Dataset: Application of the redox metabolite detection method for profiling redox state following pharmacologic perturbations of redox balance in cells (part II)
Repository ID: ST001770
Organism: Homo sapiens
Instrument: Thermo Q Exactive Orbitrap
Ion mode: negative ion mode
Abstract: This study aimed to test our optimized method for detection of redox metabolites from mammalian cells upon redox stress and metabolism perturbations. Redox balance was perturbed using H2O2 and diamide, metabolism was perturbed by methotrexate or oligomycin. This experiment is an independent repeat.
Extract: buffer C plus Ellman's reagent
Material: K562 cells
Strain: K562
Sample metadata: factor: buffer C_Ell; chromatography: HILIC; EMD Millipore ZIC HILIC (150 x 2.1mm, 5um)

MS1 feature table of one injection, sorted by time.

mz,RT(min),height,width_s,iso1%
121.998,2.53,6.5e4,17,-
206.082,2.56,2.6e5,22,-
171.012,2.56,2.3e5,13,-
717.531,2.56,1.1e5,19,-
224.986,2.56,6.1e4,19,-
207.139,2.56,5.8e4,15,-
121.030,2.60,6.2e5,67,-
178.999,2.60,2.2e5,19,-
74.991,2.60,1.2e5,73,-
149.993,2.60,1.2e5,22,-
182.082,2.60,1.1e5,22,-
200.002,2.60,9.6e4,11,-
97.983,2.60,8.3e4,39,-
92.022,2.60,6.9e4,37,-
435.034,2.60,6.2e4,15,-
182.010,2.60,5.7e4,41,-
381.982,2.62,1.1e5,13,-
161.989,2.63,8.5e5,90,-
549.951,2.63,1.4e5,15,19
165.993,2.63,1.2e5,52,-
116.960,2.63,1.1e5,39,-
220.019,2.63,9.2e4,13,-
172.098,2.63,7.6e4,19,-
872.607,2.63,5.8e4,13,-
255.984,2.65,6.0e4,11,-
100.986,2.67,3.8e5,101,-
165.056,2.67,2.2e5,15,-
227.140,2.67,1.4e5,11,-
218.985,2.67,1.1e5,54,-
438.039,2.67,8.4e4,11,-
389.987,2.67,7.9e4,17,30
145.051,2.67,7.7e4,9,-
167.005,2.67,6.9e4,17,-
393.042,2.67,5.9e4,14,-
185.118,2.67,5.7e4,13,-
324.904,2.67,5.6e4,13,-
513.155,2.71,3.2e5,36,25
74.025,2.71,2.1e5,17,-
83.014,2.71,1.9e5,11,-
210.023,2.71,1.6e5,13,-
255.114,2.71,1.3e5,5,-
135.945,2.71,1.3e5,65,-
148.024,2.71,1.2e5,58,-
214.049,2.71,1.1e5,15,-
151.993,2.71,1.1e5,47,-
187.098,2.71,8.5e4,67,-
205.108,2.71,8.1e4,15,-
470.948,2.71,7.9e4,31,-
121.998,2.71,6.0e4,17,-
429.023,2.71,5.8e4,19,41
130.017,2.71,5.8e4,15,-
220.065,2.74,5.8e5,14,9
181.991,2.74,1.8e5,69,-
163.062,2.74,1.2e5,78,-
135.045,2.74,1.1e5,35,-
171.066,2.74,1.1e5,43,-
221.946,2.74,1.0e5,5,-
78.011,2.74,8.9e4,43,-
520.072,2.74,8.8e4,11,13
318.065,2.74,8.6e4,15,32
426.938,2.74,6.6e4,19,-
221.155,2.74,6.1e4,5,-
151.001,2.74,5.8e4,11,-
126.012,2.78,8.6e5,11,-
194.011,2.78,5.8e5,86,-
158.082,2.78,5.4e5,17,-
296.083,2.78,3.3e5,11,14
195.004,2.78,3.1e5,69,-
179.000,2.78,2.6e5,30,-
128.009,2.78,2.4e5,13,-
241.120,2.78,9.1e4,13,28
144.111,2.78,8.1e4,43,-
94.006,2.78,6.6e4,19,-
844.577,2.78,6.5e4,13,-
452.969,2.78,5.9e4,18,-
468.954,2.82,7.9e5,41,-
262.974,2.82,1.6e5,56,-
380.065,2.82,1.0e5,12,-
84.009,2.82,9.7e4,28,-
228.205,2.82,9.1e4,16,-
103.999,2.82,7.8e4,47,-
444.055,2.82,7.0e4,5,-
348.978,2.82,7.0e4,17,54
267.233,2.82,6.8e4,7,-
150.990,2.85,1.0e6,84,-
178.984,2.85,2.8e5,9,-
144.030,2.85,1.4e5,19,-
242.013,2.85,8.4e4,10,-
152.035,2.85,7.8e4,50,-
804.503,2.85,6.6e4,13,-
138.020,2.89,8.9e5,41,-
150.002,2.89,2.5e5,63,-
284.957,2.89,2.0e5,54,-
149.994,2.89,2.0e5,32,-
407.002,2.89,1.7e5,17,13
209.046,2.89,1.6e5,17,-
194.049,2.89,9.3e4,15,-
102.064,2.89,7.7e4,19,-
224.986,2.89,7.4e4,11,-
121.998,2.89,6.6e4,15,-
151.001,2.89,5.7e4,17,-
188.093,2.92,4.8e5,17,-
188.986,2.92,3.2e5,13,-
397.948,2.92,2.1e5,16,21
149.000,2.92,1.6e5,9,-
156.067,2.92,1.5e5,15,-
75.009,2.92,9.2e4,56,-
700.533,2.92,8.6e4,15,-
135.002,2.92,7.8e4,37,-
211.058,2.92,7.0e4,9,-
114.056,2.92,6.8e4,9,-
123.056,2.92,6.3e4,22,-
198.990,2.92,5.7e4,11,-
101.061,2.96,8.4e5,30,-
134.061,2.96,3.9e5,15,-
179.989,2.96,3.4e5,80,-
469.957,2.96,1.5e5,32,-
200.033,2.96,1.4e5,13,-
133.087,2.96,1.2e5,15,-
158.127,2.96,1.0e5,45,-
434.071,2.96,7.9e4,37,-
424.023,2.96,7.4e4,11,-
167.989,2.96,7.0e4,15,-
430.925,2.96,6.4e4,9,-
315.079,2.96,5.8e4,5,-
423.124,2.98,1.1e5,26,28
228.932,2.98,7.9e4,19,-
125.036,3.00,2.4e5,13,-
188.939,3.00,1.4e5,56,-
154.087,3.00,1.4e5,52,-
324.949,3.00,1.1e5,26,-
219.969,3.00,1.0e5,63,-
157.051,3.00,8.3e4,13,-
127.077,3.00,8.1e4,24,-
172.041,3.00,7.7e4,13,-
122.025,3.00,7.4e4,22,-
113.036,3.00,7.1e4,11,-
125.024,3.00,6.2e4,22,-
465.073,3.01,1.1e5,12,-
91.022,3.03,9.1e5,15,-
328.152,3.03,2.1e5,23,21
188.035,3.03,1.9e5,15,-
122.968,3.03,1.6e5,67,-
149.000,3.03,1.5e5,9,-
275.104,3.03,1.1e5,12,-
185.155,3.03,1.1e5,54,-
273.092,3.03,1.0e5,15,-
449.970,3.03,1.0e5,14,-
144.046,3.03,8.8e4,11,-
137.036,3.03,7.8e4,37,-
112.986,3.03,7.0e4,26,-
111.020,3.03,6.6e4,19,-
201.113,3.03,6.2e4,11,-
481.068,3.03,6.2e4,11,-
236.125,3.03,6.0e4,26,-
255.051,3.05,7.2e4,11,-
366.970,3.07,3.5e5,13,-
122.033,3.07,2.4e5,13,-
143.916,3.07,1.5e5,26,-
275.980,3.07,9.7e4,6,-
165.078,3.07,9.6e4,11,-
442.933,3.07,8.5e4,11,-
185.118,3.07,6.5e4,13,-
207.139,3.07,6.5e4,15,-
460.331,3.07,5.7e4,22,-
415.008,3.09,1.4e5,18,31
130.931,3.10,2.1e5,17,-
123.902,3.10,9.2e4,13,-
87.009,3.10,8.8e4,69,-
161.046,3.10,7.7e4,17,-
132.930,3.10,7.6e4,13,-
155.108,3.10,7.5e4,39,-
365.082,3.10,7.1e4,13,-
241.145,3.10,5.9e4,6,-
335.017,3.10,5.8e4,12,-
599.021,3.14,2.6e5,14,-
105.936,3.14,1.8e5,15,-
306.965,3.14,1.5e5,46,-
133.995,3.14,1.5e5,69,-
229.995,3.14,8.5e4,5,-
228.205,3.14,7.3e4,9,-
107.934,3.14,7.2e4,13,-
245.093,3.14,6.6e4,14,-
320.881,3.14,5.8e4,9,-
521.993,3.16,6.9e4,16,-
375.032,3.17,7.0e5,14,25
117.056,3.17,6.6e5,28,-
448.966,3.17,5.5e5,53,-
686.208,3.17,2.0e5,47,-
342.599,3.17,1.9e5,45,-
353.027,3.17,1.7e5,11,-
165.997,3.17,1.5e5,63,-
353.032,3.17,1.3e5,11,-
324.904,3.17,1.2e5,4,-
133.058,3.17,1.1e5,22,-
135.045,3.17,9.4e4,11,-
90.971,3.17,8.6e4,32,-
416.027,3.17,8.1e4,12,-
249.150,3.17,7.8e4,6,-
391.005,3.17,7.2e4,13,-
